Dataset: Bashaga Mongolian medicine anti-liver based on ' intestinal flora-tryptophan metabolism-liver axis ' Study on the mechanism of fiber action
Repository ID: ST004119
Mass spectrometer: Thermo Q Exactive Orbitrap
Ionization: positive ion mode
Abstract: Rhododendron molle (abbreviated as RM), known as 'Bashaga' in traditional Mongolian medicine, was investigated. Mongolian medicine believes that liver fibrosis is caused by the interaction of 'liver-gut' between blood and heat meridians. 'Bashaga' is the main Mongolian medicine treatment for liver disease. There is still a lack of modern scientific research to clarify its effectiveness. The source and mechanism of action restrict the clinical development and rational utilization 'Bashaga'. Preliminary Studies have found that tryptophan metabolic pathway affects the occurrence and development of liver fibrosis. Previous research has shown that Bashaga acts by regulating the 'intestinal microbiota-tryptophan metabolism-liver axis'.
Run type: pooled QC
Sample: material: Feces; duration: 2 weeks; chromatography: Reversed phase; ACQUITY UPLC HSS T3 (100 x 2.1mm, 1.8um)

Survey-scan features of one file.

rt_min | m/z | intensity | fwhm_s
4.72 | 363.2531 | 7.0e5 | 9
4.72 | 251.2007 | 3.8e5 | 11
4.72 | 345.2426 | 3.8e5 | 11
4.72 | 269.2113 | 3.7e5 | 9
4.72 | 389.1960 | 2.6e5 | 9
4.76 | 387.2532 | 1.5e6 | 11
4.76 | 378.3117 | 1.3e6 | 9
4.76 | 456.2808 | 9.2e5 | 15
4.76 | 165.0913 | 8.6e5 | 9
4.76 | 345.0872 | 7.6e5 | 9
4.76 | 354.1914 | 6.9e5 | 9
4.76 | 405.2638 | 6.7e5 | 11
4.76 | 385.3426 | 5.2e5 | 7
4.76 | 461.2361 | 3.7e5 | 9
4.76 | 251.1643 | 3.5e5 | 11
4.76 | 130.0654 | 2.5e5 | 11
4.76 | 293.1862 | 2.3e5 | 15
4.76 | 464.2836 | 1.9e5 | 9
4.76 | 127.1120 | 1.8e5 | 7
4.76 | 271.2058 | 1.6e5 | 11
4.83 | 482.3304 | 1.3e6 | 9
4.83 | 316.2848 | 9.8e5 | 15
4.83 | 122.0716 | 3.0e5 | 15
4.83 | 115.0507 | 2.5e5 | 11
4.87 | 389.2689 | 1.6e6 | 15
4.87 | 480.3148 | 1.4e6 | 11
4.87 | 423.2745 | 4.2e5 | 9
4.87 | 255.1340 | 2.7e5 | 9
4.87 | 296.2586 | 1.5e5 | 9
4.91 | 423.3220 | 2.1e6 | 9
4.91 | 413.3742 | 6.1e5 | 9
4.91 | 445.3056 | 4.0e5 | 9
4.91 | 382.3317 | 2.3e5 | 9
4.94 | 457.3316 | 2.3e6 | 11
4.94 | 595.3492 | 1.9e6 | 9
4.94 | 256.3000 | 1.6e6 | 9
4.94 | 500.3432 | 1.4e6 | 13
4.94 | 313.2375 | 1.3e6 | 11
4.94 | 295.2270 | 1.3e6 | 15
4.94 | 473.3632 | 1.2e6 | 11
4.94 | 439.3211 | 1.1e6 | 20
4.94 | 353.2302 | 1.1e6 | 9
4.94 | 228.1961 | 1.1e6 | 9
4.94 | 309.2790 | 7.6e5 | 9
4.94 | 443.3523 | 7.6e5 | 20
4.94 | 475.3423 | 6.2e5 | 11
4.94 | 617.3313 | 3.8e5 | 9
4.94 | 232.1334 | 3.4e5 | 9
4.94 | 593.3332 | 2.7e5 | 9
4.94 | 513.3560 | 2.4e5 | 24
4.94 | 505.2986 | 2.2e5 | 9
4.94 | 491.3737 | 2.1e5 | 9
4.94 | 193.1591 | 2.1e5 | 13
4.94 | 489.3214 | 2.0e5 | 11
4.94 | 477.3219 | 1.9e5 | 9
4.94 | 367.2822 | 1.7e5 | 7
4.94 | 393.3155 | 1.4e5 | 15
4.98 | 425.3415 | 1.1e6 | 11
4.98 | 453.3364 | 7.2e5 | 11
4.98 | 423.3623 | 6.3e5 | 9
4.98 | 433.3318 | 4.9e5 | 15
4.98 | 472.3508 | 3.5e5 | 9
4.98 | 485.3262 | 3.4e5 | 20
4.98 | 421.3096 | 3.1e5 | 29
4.98 | 385.2377 | 2.9e5 | 13
4.98 | 421.3467 | 2.8e5 | 11
4.98 | 511.2845 | 2.6e5 | 9
4.98 | 489.3578 | 2.2e5 | 13
4.98 | 207.1747 | 2.1e5 | 11
4.98 | 483.3157 | 2.0e5 | 11
4.98 | 440.3604 | 1.9e5 | 11
4.98 | 493.2930 | 1.9e5 | 20
5.02 | 363.3008 | 8.9e5 | 11
5.02 | 199.9881 | 6.4e5 | 128
5.02 | 381.3121 | 3.7e5 | 13
5.02 | 170.4694 | 1.4e5 | 37
5.05 | 280.2636 | 1.5e6 | 13
5.05 | 298.2743 | 1.5e6 | 15
5.05 | 412.2545 | 1.3e6 | 9
5.05 | 277.2164 | 7.3e5 | 18
5.05 | 351.2531 | 1.7e5 | 15
5.05 | 203.9714 | 1.6e5 | 31
5.09 | 324.2018 | 1.4e6 | 9
5.09 | 310.2741 | 1.2e6 | 9
5.09 | 295.1906 | 1.1e6 | 9
5.09 | 412.2334 | 8.2e5 | 9
5.09 | 404.3272 | 7.4e5 | 11
5.09 | 272.2585 | 6.4e5 | 7
5.09 | 148.1334 | 3.3e5 | 13
5.09 | 688.3748 | 3.3e5 | 15
5.09 | 195.1018 | 2.9e5 | 7
5.09 | 693.3302 | 2.7e5 | 9
5.09 | 409.2568 | 2.4e5 | 20
5.13 | 367.3321 | 2.3e6 | 7
5.13 | 131.5338 | 1.5e6 | 81
5.13 | 223.1330 | 6.0e5 | 11
5.13 | 407.2795 | 5.6e5 | 9
5.13 | 474.3666 | 3.7e5 | 11
5.13 | 451.3185 | 1.7e5 | 9
5.16 | 455.3524 | 1.2e6 | 13
